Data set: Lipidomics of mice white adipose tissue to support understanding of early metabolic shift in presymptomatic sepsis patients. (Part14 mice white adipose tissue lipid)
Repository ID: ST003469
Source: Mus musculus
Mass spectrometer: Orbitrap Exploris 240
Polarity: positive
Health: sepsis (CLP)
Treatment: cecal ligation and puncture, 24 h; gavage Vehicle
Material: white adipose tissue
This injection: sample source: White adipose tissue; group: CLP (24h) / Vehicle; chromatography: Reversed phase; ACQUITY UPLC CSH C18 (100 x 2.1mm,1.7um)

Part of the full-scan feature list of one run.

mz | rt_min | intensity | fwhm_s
740.522 | 4.81 | 2.5e7 | 7
728.522 | 4.82 | 2.3e7 | 6
760.528 | 4.85 | 1.7e7 | 7
762.180 | 4.93 | 2.0e7 | 5
540.426 | 4.99 | 8.1e6 | 5
568.457 | 5.03 | 1.3e7 | 6
668.465 | 5.08 | 2.8e7 | 6
411.383 | 5.08 | 8.8e6 | 7
778.538 | 5.16 | 7.9e6 | 6
754.538 | 5.17 | 3.6e7 | 6
686.512 | 5.17 | 1.1e7 | 10
736.527 | 5.19 | 3.1e7 | 7
678.507 | 5.20 | 1.2e7 | 6
718.481 | 5.21 | 2.7e7 | 6
494.457 | 5.25 | 1.4e7 | 6
449.399 | 5.26 | 4.3e7 | 6
466.425 | 5.26 | 3.1e7 | 5
431.388 | 5.26 | 1.7e7 | 6
522.488 | 5.26 | 1.4e7 | 6
471.381 | 5.26 | 1.2e7 | 5
211.206 | 5.26 | 1.1e7 | 5
508.472 | 5.26 | 7.5e6 | 7
762.180 | 5.30 | 2.1e7 | 5
738.542 | 5.31 | 9.7e6 | 15
716.522 | 5.32 | 7.7e6 | 7
804.554 | 5.34 | 5.5e7 | 6
854.569 | 5.37 | 1.8e7 | 6
704.523 | 5.40 | 2.7e7 | 7
670.242 | 5.42 | 7.6e7 | 5
706.481 | 5.42 | 7.1e6 | 6
876.560 | 5.52 | 2.8e7 | 6
554.442 | 5.54 | 1.3e7 | 8
762.180 | 5.54 | 7.6e6 | 6
712.527 | 5.58 | 1.4e7 | 14
730.538 | 5.62 | 2.5e8 | 7
670.505 | 5.62 | 8.2e6 | 5
752.520 | 5.62 | 8.1e6 | 6
694.481 | 5.63 | 7.1e7 | 7
480.441 | 5.64 | 1.3e7 | 5
902.575 | 5.67 | 5.9e7 | 5
830.569 | 5.67 | 3.8e7 | 10
885.549 | 5.67 | 1.1e7 | 5
367.336 | 5.67 | 7.8e6 | 7
625.519 | 5.68 | 7.4e6 | 5
742.538 | 5.69 | 1.8e7 | 7
780.554 | 5.70 | 1.3e8 | 7
554.442 | 5.73 | 8.2e7 | 6
762.543 | 5.74 | 6.5e7 | 7
582.473 | 5.74 | 1.6e7 | 6
575.371 | 5.74 | 1.1e7 | 5
596.489 | 5.74 | 7.8e6 | 6
686.182 | 5.75 | 3.7e7 | 5
559.397 | 5.75 | 1.6e7 | 6
610.504 | 5.75 | 8.8e6 | 6
682.481 | 5.82 | 9.1e6 | 7
714.542 | 5.82 | 7.4e6 | 24
626.216 | 5.87 | 2.3e7 | 6
662.512 | 5.89 | 9.0e6 | 8
479.446 | 5.90 | 4.3e7 | 6
519.438 | 5.90 | 3.7e7 | 7
542.514 | 5.91 | 1.6e7 | 5
792.554 | 5.91 | 1.1e7 | 6
570.546 | 5.91 | 7.2e6 | 6
670.506 | 5.94 | 8.5e6 | 5
764.557 | 6.01 | 9.3e6 | 8
782.566 | 6.04 | 1.1e7 | 9
806.569 | 6.06 | 3.9e7 | 7
664.528 | 6.08 | 2.1e7 | 7
730.538 | 6.10 | 1.5e8 | 7
688.528 | 6.10 | 5.1e7 | 7
742.538 | 6.12 | 8.5e7 | 7
719.571 | 6.13 | 2.1e7 | 7
878.283 | 6.13 | 1.8e7 | 7
850.251 | 6.15 | 5.3e8 | 7
202.078 | 6.16 | 8.6e6 | 8
738.543 | 6.17 | 7.3e7 | 7
906.314 | 6.17 | 1.0e7 | 7
718.538 | 6.21 | 8.1e7 | 7
720.496 | 6.22 | 8.0e7 | 7
624.520 | 6.23 | 8.6e6 | 12
568.457 | 6.24 | 5.8e7 | 6
573.413 | 6.24 | 8.6e6 | 8
596.489 | 6.24 | 7.4e6 | 10
756.554 | 6.28 | 1.5e8 | 8
702.214 | 6.29 | 2.2e7 | 6
782.569 | 6.32 | 2.6e7 | 10
411.383 | 6.32 | 8.9e6 | 5
698.499 | 6.32 | 7.5e6 | 6
768.553 | 6.34 | 2.4e7 | 8
622.504 | 6.35 | 8.9e6 | 6
508.472 | 6.38 | 1.8e7 | 7
526.483 | 6.38 | 1.0e7 | 7
620.465 | 6.40 | 1.4e7 | 7
646.505 | 6.40 | 1.1e7 | 5
740.558 | 6.46 | 1.4e7 | 8
536.504 | 6.49 | 7.1e6 | 6
550.519 | 6.50 | 1.9e7 | 6
499.412 | 6.50 | 1.4e7 | 6
494.457 | 6.51 | 8.2e7 | 6
477.430 | 6.51 | 1.3e7 | 6
522.488 | 6.52 | 2.3e7 | 5
730.245 | 6.52 | 1.8e7 | 4
595.137 | 6.54 | 1.8e7 | 7
667.177 | 6.54 | 8.6e6 | 7
702.214 | 6.55 | 9.4e7 | 7
688.528 | 6.57 | 1.1e7 | 14
794.569 | 6.57 | 7.9e6 | 12
756.554 | 6.59 | 3.6e8 | 8
594.473 | 6.59 | 2.9e7 | 7
636.520 | 6.59 | 8.1e6 | 8
776.559 | 6.61 | 2.1e7 | 7
764.559 | 6.61 | 1.0e7 | 11
706.538 | 6.61 | 1.0e7 | 6
778.533 | 6.61 | 7.4e6 | 9
646.481 | 6.62 | 7.3e7 | 6
746.512 | 6.62 | 2.3e7 | 7
744.554 | 6.63 | 5.9e7 | 8
690.543 | 6.63 | 5.3e7 | 7
766.574 | 6.63 | 2.1e7 | 8
782.569 | 6.66 | 9.3e7 | 10
703.575 | 6.68 | 2.1e8 | 8
696.496 | 6.69 | 1.8e8 | 7
494.457 | 6.70 | 1.7e7 | 7
451.415 | 6.70 | 9.7e6 | 6
594.473 | 6.77 | 4.2e7 | 8
638.536 | 6.77 | 1.1e7 | 8
806.569 | 6.78 | 5.0e8 | 7
714.543 | 6.78 | 4.8e7 | 14
828.551 | 6.79 | 1.4e7 | 6
716.558 | 6.84 | 2.8e7 | 19
706.538 | 6.85 | 8.3e7 | 7
636.520 | 6.87 | 8.4e6 | 8
832.585 | 6.89 | 7.1e7 | 14
477.430 | 6.89 | 1.0e7 | 9
582.473 | 6.90 | 1.1e7 | 9
722.512 | 6.94 | 1.3e7 | 26
738.647 | 6.96 | 1.2e7 | 8
744.554 | 6.99 | 6.0e7 | 9
702.543 | 7.00 | 1.8e7 | 10
625.444 | 7.02 | 1.2e7 | 6
648.520 | 7.02 | 9.9e6 | 5
620.489 | 7.03 | 6.0e7 | 6
676.552 | 7.03 | 9.3e6 | 5
641.418 | 7.03 | 9.3e6 | 6
703.545 | 7.03 | 7.7e6 | 10
678.543 | 7.06 | 8.5e6 | 8
672.496 | 7.07 | 1.8e7 | 10
752.559 | 7.09 | 1.7e7 | 7
755.538 | 7.11 | 1.6e7 | 10
770.510 | 7.11 | 8.5e6 | 10
732.553 | 7.13 | 2.1e9 | 8
1464.100 | 7.13 | 5.3e7 | 7
202.078 | 7.13 | 1.4e7 | 22
754.535 | 7.15 | 3.7e7 | 10
744.260 | 7.16 | 5.7e7 | 7
734.514 | 7.16 | 1.9e7 | 7
536.165 | 7.21 | 1.4e7 | 7
582.473 | 7.22 | 2.0e7 | 8
770.569 | 7.22 | 1.6e7 | 13
904.591 | 7.23 | 4.3e7 | 7
887.564 | 7.23 | 1.0e7 | 7
782.569 | 7.28 | 1.1e9 | 7
764.522 | 7.28 | 4.2e7 | 7
804.551 | 7.28 | 2.1e7 | 9
704.558 | 7.28 | 1.2e7 | 16
672.496 | 7.33 | 3.3e7 | 10
762.528 | 7.33 | 9.2e6 | 10
758.569 | 7.36 | 1.0e9 | 9
650.535 | 7.37 | 9.1e6 | 7
740.559 | 7.37 | 8.7e6 | 10
780.551 | 7.38 | 2.4e7 | 9
722.512 | 7.38 | 1.5e7 | 14
582.473 | 7.41 | 3.0e7 | 8
705.592 | 7.46 | 1.3e7 | 9
760.201 | 7.50 | 1.5e7 | 7
808.585 | 7.51 | 1.4e8 | 14
852.230 | 7.51 | 1.5e7 | 7
790.537 | 7.51 | 1.1e7 | 10
728.559 | 7.51 | 7.3e6 | 12
812.545 | 7.56 | 7.2e6 | 9
720.554 | 7.58 | 1.1e7 | 10
790.575 | 7.59 | 6.5e7 | 8
766.575 | 7.59 | 1.5e7 | 9
652.551 | 7.61 | 1.0e7 | 8
776.232 | 7.63 | 1.5e7 | 7
660.497 | 7.63 | 1.0e7 | 8
741.195 | 7.63 | 9.1e6 | 7
650.536 | 7.68 | 1.4e7 | 7
690.507 | 7.69 | 1.7e7 | 9
710.512 | 7.74 | 1.9e7 | 9
690.543 | 7.81 | 3.8e7 | 9
700.234 | 7.81 | 1.9e7 | 8
784.585 | 7.82 | 2.4e8 | 10
806.567 | 7.82 | 9.0e6 | 9
652.551 | 7.84 | 1.7e7 | 7
740.522 | 7.85 | 4.2e7 | 8
634.504 | 7.87 | 1.2e7 | 8
720.554 | 7.88 | 3.6e7 | 9
810.600 | 7.91 | 9.7e6 | 12
768.590 | 7.95 | 7.2e6 | 10
